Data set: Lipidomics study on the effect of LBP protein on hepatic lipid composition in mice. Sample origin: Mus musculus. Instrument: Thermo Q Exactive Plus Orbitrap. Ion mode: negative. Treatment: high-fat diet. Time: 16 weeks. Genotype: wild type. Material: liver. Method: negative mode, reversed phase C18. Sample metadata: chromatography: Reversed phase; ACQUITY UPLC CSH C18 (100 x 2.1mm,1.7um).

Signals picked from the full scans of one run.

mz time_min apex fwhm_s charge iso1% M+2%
728.7460 0.76 4.2e4 46 - - -
624.8647 0.76 4.1e4 18 - - -
802.7484 0.81 5.1e4 12 - - -
214.9923 0.81 4.0e4 8 - - -
214.9528 0.83 4.3e4 9 - - -
260.7699 0.85 2.7e5 6 - - -
220.0241 1.06 2.6e5 14 - - -
343.9412 1.06 2.6e5 5 - - -
216.0469 1.08 2.3e5 42 - - -
443.8758 1.10 2.6e5 8 - - -
215.0516 1.10 2.5e5 7 - - -
257.1375 1.10 1.3e5 11 - - -
264.9324 1.13 2.8e5 20 - - -
432.8539 1.13 2.0e5 16 - - -
246.0367 1.13 1.9e5 15 - - -
576.8156 1.13 1.8e5 13 - - -
516.8147 1.13 1.6e5 17 - - -
240.9712 1.15 1.5e5 17 - - -
595.8241 1.15 1.2e5 9 - - -
684.7369 1.15 8.2e4 9 - - -
476.8801 1.17 2.4e5 16 - - -
308.9583 1.17 2.1e5 27 - - -
448.8280 1.17 2.0e5 13 - - -
532.7887 1.17 1.7e5 12 - - -
374.2423 1.17 1.6e5 8 - - -
644.8022 1.17 1.5e5 7 - - -
376.9453 1.17 1.1e5 28 - - -
584.8022 1.17 1.1e5 9 - - -
616.7506 1.17 1.0e5 11 - - -
326.9304 1.17 7.0e4 9 - - -
382.8907 1.17 5.1e4 12 - - -
392.9194 1.19 2.4e5 24 - - -
560.8414 1.19 2.0e5 16 - - -
296.8800 1.19 1.9e5 19 - - -
424.8673 1.19 1.7e5 15 - - -
487.9016 1.19 1.6e5 15 - - -
368.9581 1.19 1.6e5 12 - - -
273.0475 1.19 1.6e5 20 - - -
500.8412 1.19 1.6e5 13 - - -
536.8796 1.19 1.4e5 12 - - -
660.7761 1.19 1.2e5 12 - - -
508.8275 1.19 1.2e5 11 - - -
520.9060 1.19 1.1e5 13 - - -
464.8020 1.19 1.0e5 9 - - -
604.8672 1.19 9.4e4 12 - - -
635.1272 1.19 8.3e4 19 - - -
562.8389 1.19 8.1e4 16 - - -
677.1503 1.19 7.8e4 15 - - -
410.8915 1.19 7.3e4 9 - - -
688.8277 1.19 6.8e4 9 - - -
494.8523 1.19 6.6e4 11 - - -
209.1529 1.22 8.9e4 8 - - -
785.0730 1.22 6.1e4 11 - - -
346.1248 1.22 4.7e4 17 - - -
420.9716 1.22 4.5e4 7 - - -
566.7862 1.22 3.9e4 5 - - -
600.7765 1.24 8.4e4 16 - - -
387.9672 1.24 7.9e4 23 - - -
256.9453 1.24 6.5e4 9 - - -
297.1508 1.24 6.1e4 8 - - -
672.8544 1.24 5.9e4 11 - - -
380.9695 1.24 5.5e4 13 - - -
286.8518 1.24 4.6e4 9 - - -
275.1115 1.24 4.2e4 12 - - -
267.9613 1.24 3.8e4 13 - - -
236.1034 1.26 2.0e5 9 - - -
221.0103 1.26 1.5e5 41 - - -
380.8408 1.26 1.5e5 19 - - -
221.1529 1.26 1.1e5 9 - - -
473.2356 1.26 9.4e4 11 - - -
534.7867 1.26 7.4e4 13 - - -
377.1566 1.26 5.6e4 9 - - -
396.9432 1.26 4.6e4 8 - - -
289.1271 1.26 4.1e4 20 - - -
340.9061 1.28 2.0e5 15 - - -
232.0210 1.28 1.1e5 17 - - -
426.8362 1.28 9.2e4 24 - - -
352.9842 1.28 7.2e4 21 - - -
390.2372 1.28 6.7e4 9 - - -
213.1476 1.28 6.7e4 11 - - -
405.1862 1.28 6.0e4 8 - - -
510.7972 1.28 5.4e4 8 - - -
251.9866 1.28 4.2e4 15 - - -
311.1840 1.31 6.0e4 20 - - -
339.2150 1.31 4.6e4 7 - - -
338.8647 1.31 4.0e4 11 - - -
538.8504 1.33 7.3e4 21 - - -
286.8628 1.33 6.3e4 19 - - -
209.1165 1.33 3.8e4 16 - - -
469.0179 1.35 2.1e5 44 - - -
541.1318 1.35 7.7e4 19 - - -
643.2844 1.35 6.2e4 7 - - -
463.0425 1.35 6.1e4 12 - - -
337.0749 1.35 5.6e4 12 - - -
445.0699 1.35 4.3e4 9 - - -
311.1662 1.37 2.3e5 11 - - -
322.1636 1.37 1.1e5 9 - - -
201.0305 1.37 5.9e4 16 - - -
279.1581 1.37 4.5e4 7 - - -
666.0554 1.39 2.2e5 11 1 45 -
787.2060 1.39 7.9e4 5 - - -
522.8764 1.39 7.2e4 21 - - -
342.8756 1.39 6.7e4 21 - - -
346.9676 1.39 4.5e4 16 - - -
247.0606 1.39 3.9e4 13 - - -
271.1534 1.39 3.9e4 15 - - -
562.8112 1.39 3.9e4 15 - - -
703.2459 1.42 1.9e5 11 1 41 -
454.8891 1.42 1.1e5 20 - - -
302.9414 1.42 8.1e4 24 - - -
771.2328 1.42 7.9e4 12 - - -
330.9938 1.42 7.6e4 44 - - -
527.3912 1.42 7.1e4 23 - - -
414.9546 1.42 6.4e4 16 - - -
650.2072 1.42 5.1e4 11 - - -
329.2309 1.42 4.9e4 7 - - -
233.9912 1.42 4.7e4 19 - - -
296.2290 1.42 4.4e4 9 - - -
620.3185 1.42 4.4e4 7 - - -
555.2703 1.42 4.2e4 15 - - -
254.8907 1.42 4.0e4 8 - - -
594.1923 1.42 4.0e4 7 - - -
687.2722 1.44 1.9e5 12 - - -
595.2853 1.44 1.7e5 12 - - -
582.2206 1.44 1.0e5 12 - - -
498.2595 1.44 7.2e4 8 - - -
606.2205 1.44 6.1e4 9 - - -
208.9517 1.44 5.1e4 9 - - -
308.0298 1.44 4.6e4 5 - - -
472.3330 1.44 4.2e4 11 - - -
263.0066 1.46 1.6e5 27 - - -
410.2342 1.46 1.4e5 12 - - -
586.3116 1.46 8.5e4 11 - - -
531.2693 1.46 6.3e4 11 - - -
236.0132 1.46 4.2e4 13 - - -
297.9897 1.46 4.0e4 13 - - -
386.2344 1.48 2.6e5 12 1 35 -
410.8627 1.48 1.1e5 33 - - -
323.9769 1.48 4.8e4 11 - - -
438.9153 1.51 9.7e4 36 - - -
520.2641 1.51 4.6e4 11 - - -
325.1820 1.53 2.7e5 12 1 22 -
215.0180 1.53 1.3e5 107 - - -
764.2743 1.53 1.1e5 8 - - -
478.8499 1.53 6.4e4 21 - - -
205.0236 1.53 4.3e4 16 - - -
696.2875 1.55 1.9e5 12 1 42 -
656.3518 1.55 1.2e5 13 - - -
266.0740 1.55 1.1e5 33 - - -
622.3025 1.55 1.0e5 17 - - -
552.3061 1.55 1.0e5 11 - - -
570.2774 1.55 6.5e4 23 - - -
691.3352 1.55 5.0e4 5 - - -
249.0180 1.55 4.7e4 12 - - -
512.2956 1.57 1.8e5 12 1 35 -
370.9284 1.57 1.1e5 23 - - -
742.2834 1.57 8.0e4 9 - - -
660.2486 1.57 7.7e4 13 - - -
602.2986 1.57 7.0e4 8 - - -
566.2465 1.57 6.8e4 13 - - -
474.2596 1.57 6.3e4 12 - - -
249.8058 1.57 5.2e4 13 - - -
445.0700 1.57 5.1e4 31 - - -
832.2624 1.57 4.7e4 7 - - -
299.1842 1.57 4.1e4 13 - - -
740.2750 1.59 1.5e5 12 - - -
676.2227 1.59 7.6e4 9 - - -
337.0107 1.59 4.4e4 11 - - -
343.0044 1.59 4.4e4 9 - - -
528.3054 1.62 1.7e5 11 - - -
287.2206 1.62 1.2e5 27 - - -
667.3357 1.62 1.2e5 12 - - -
295.0819 1.62 1.1e5 24 - - -
808.2614 1.62 6.7e4 11 - - -
281.1737 1.62 6.0e4 44 - - -
201.1476 1.62 5.6e4 29 - - -
297.2050 1.62 5.5e4 23 - - -
219.9837 1.62 4.9e4 23 - - -
203.0905 1.62 4.5e4 44 - - -
716.2752 1.64 1.6e5 13 - - -
724.3010 1.64 1.6e5 13 1 50 -
578.2989 1.64 1.3e5 12 - - -
608.2360 1.64 1.3e5 9 - - -
341.2669 1.64 6.5e4 28 - - -
293.2102 1.64 5.8e4 26 - - -
556.2956 1.64 5.3e4 12 - - -
640.2883 1.64 5.2e4 9 - - -
208.9830 1.64 4.1e4 7 - - -
632.3526 1.66 2.0e5 11 - - -
718.2833 1.66 1.3e5 15 - - -
676.3401 1.66 9.4e4 15 - - -
275.0178 1.66 7.3e4 46 - - -
312.2241 1.66 6.5e4 55 - - -
720.2099 1.66 6.4e4 9 - - -
654.2312 1.66 6.1e4 11 - - -
215.0649 1.66 5.6e4 44 - - -
254.9741 1.66 4.7e4 11 - - -
253.1787 1.66 4.3e4 13 - - -
552.2697 1.68 1.5e5 11 - - -
842.3897 1.68 1.2e5 9 - - -
